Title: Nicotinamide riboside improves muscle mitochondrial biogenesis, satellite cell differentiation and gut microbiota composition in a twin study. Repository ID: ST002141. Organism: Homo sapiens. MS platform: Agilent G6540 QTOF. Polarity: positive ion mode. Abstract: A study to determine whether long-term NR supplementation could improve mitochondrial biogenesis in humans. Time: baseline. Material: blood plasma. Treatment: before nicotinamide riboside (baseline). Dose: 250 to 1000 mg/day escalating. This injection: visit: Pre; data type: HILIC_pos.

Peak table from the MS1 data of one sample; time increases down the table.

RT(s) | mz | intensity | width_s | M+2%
119 | 570.254 | 6.7e2 | 4 | -
119 | 546.254 | 6.5e2 | 6 | -
119 | 227.155 | 6.5e2 | 6 | -
119 | 256.172 | 5.2e2 | 8 | -
119 | 530.324 | 4.9e2 | 6 | -
120 | 235.119 | 8.4e2 | 4 | -
120 | 229.199 | 7.5e2 | 5 | -
120 | 89.059 | 4.2e2 | 7 | -
120 | 1029.590 | 4.0e2 | 3 | -
120 | 1027.580 | 1.1e3 | 4 | -
120 | 289.293 | 6.3e2 | 9 | -
120 | 312.156 | 6.0e2 | 15 | -
120 | 659.517 | 4.2e2 | 15 | -
120 | 601.263 | 4.0e2 | 7 | -
121 | 287.171 | 2.0e3 | 4 | -
121 | 540.247 | 1.3e3 | 4 | -
121 | 1003.581 | 1.0e3 | 2 | -
121 | 359.124 | 8.5e2 | 14 | -
121 | 591.182 | 7.2e2 | 3 | -
121 | 281.088 | 6.8e2 | 5 | -
121 | 351.325 | 6.1e2 | 9 | -
121 | 214.179 | 5.6e2 | 10 | -
121 | 300.205 | 5.3e2 | 4 | -
121 | 364.142 | 5.2e2 | 15 | -
121 | 806.574 | 4.4e2 | 6 | -
121 | 251.153 | 4.0e2 | 9 | -
121 | 546.353 | 3.8e2 | 6 | -
122 | 585.475 | 5.8e2 | 19 | -
122 | 386.124 | 4.8e2 | 13 | -
122 | 472.375 | 4.1e2 | 9 | -
122 | 566.569 | 3.9e2 | 20 | -
122 | 123.055 | 3.8e2 | 8 | -
122 | 382.379 | 6.0e2 | 12 | -
122 | 364.307 | 5.9e2 | 4 | -
122 | 107.070 | 4.8e2 | 17 | -
122 | 402.231 | 4.8e2 | 2 | -
122 | 280.238 | 4.1e2 | 9 | -
123 | 157.132 | 5.1e2 | 9 | -
123 | 181.168 | 5.0e2 | 5 | -
123 | 565.566 | 7.1e2 | 34 | -
123 | 378.326 | 5.7e2 | 7 | -
123 | 346.131 | 3.9e2 | 7 | -
124 | 59.060 | 5.8e2 | 6 | -
124 | 180.101 | 5.5e2 | 5 | -
124 | 536.331 | 4.6e2 | 9 | -
125 | 311.314 | 1.1e3 | 51 | -
125 | 672.524 | 4.8e2 | 42 | -
125 | 497.423 | 1.1e3 | 16 | -
125 | 301.140 | 7.0e2 | 2 | -
125 | 159.149 | 6.4e2 | 3 | -
125 | 129.065 | 6.4e2 | 4 | -
125 | 601.471 | 5.2e2 | 28 | -
125 | 518.264 | 4.5e2 | 4 | -
125 | 300.201 | 4.0e2 | 15 | -
126 | 242.222 | 6.4e2 | 24 | -
126 | 147.077 | 6.1e2 | 7 | -
126 | 193.142 | 5.9e2 | 7 | -
126 | 171.151 | 5.0e2 | 3 | -
126 | 542.432 | 4.9e2 | 5 | -
126 | 74.060 | 3.8e2 | 6 | -
126 | 248.093 | 1.4e3 | 5 | -
126 | 247.108 | 8.9e2 | 4 | -
126 | 316.321 | 6.0e2 | 35 | -
126 | 136.075 | 5.0e2 | 6 | -
126 | 746.563 | 4.5e2 | 30 | -
127 | 126.066 | 1.2e3 | 4 | -
127 | 378.179 | 7.8e2 | 5 | -
127 | 296.163 | 6.1e2 | 4 | -
127 | 385.349 | 5.9e2 | 2 | -
127 | 136.050 | 4.5e2 | 13 | -
127 | 245.193 | 4.2e2 | 5 | -
127 | 213.141 | 3.9e2 | 5 | -
128 | 656.311 | 6.5e2 | 4 | -
128 | 396.357 | 4.6e2 | 13 | -
128 | 272.231 | 4.5e2 | 6 | -
128 | 468.314 | 4.3e2 | 7 | -
128 | 274.163 | 6.5e2 | 4 | -
128 | 174.124 | 6.0e2 | 6 | -
128 | 352.323 | 4.2e2 | 6 | -
128 | 156.112 | 4.0e2 | 10 | -
129 | 409.372 | 8.1e2 | 10 | -
129 | 172.097 | 5.1e2 | 7 | -
129 | 181.170 | 4.6e2 | 2 | -
129 | 675.674 | 4.0e2 | 21 | -
130 | 364.342 | 1.9e3 | 87 | -
130 | 955.578 | 1.4e3 | 2 | -
130 | 516.247 | 1.1e3 | 4 | -
130 | 522.257 | 1.1e3 | 4 | -
130 | 336.313 | 1.1e3 | 22 | -
130 | 977.559 | 7.5e2 | 4 | -
130 | 567.178 | 6.3e2 | 4 | -
130 | 428.382 | 5.4e2 | 5 | -
130 | 111.091 | 4.5e2 | 8 | -
130 | 410.349 | 4.3e2 | 14 | -
130 | 537.535 | 1.4e3 | 40 | -
130 | 357.687 | 9.2e2 | 4 | -
130 | 162.127 | 5.1e2 | 38 | -
130 | 577.211 | 4.1e2 | 4 | -
131 | 538.232 | 3.8e2 | 4 | -
131 | 144.102 | 1.4e3 | 2 | -
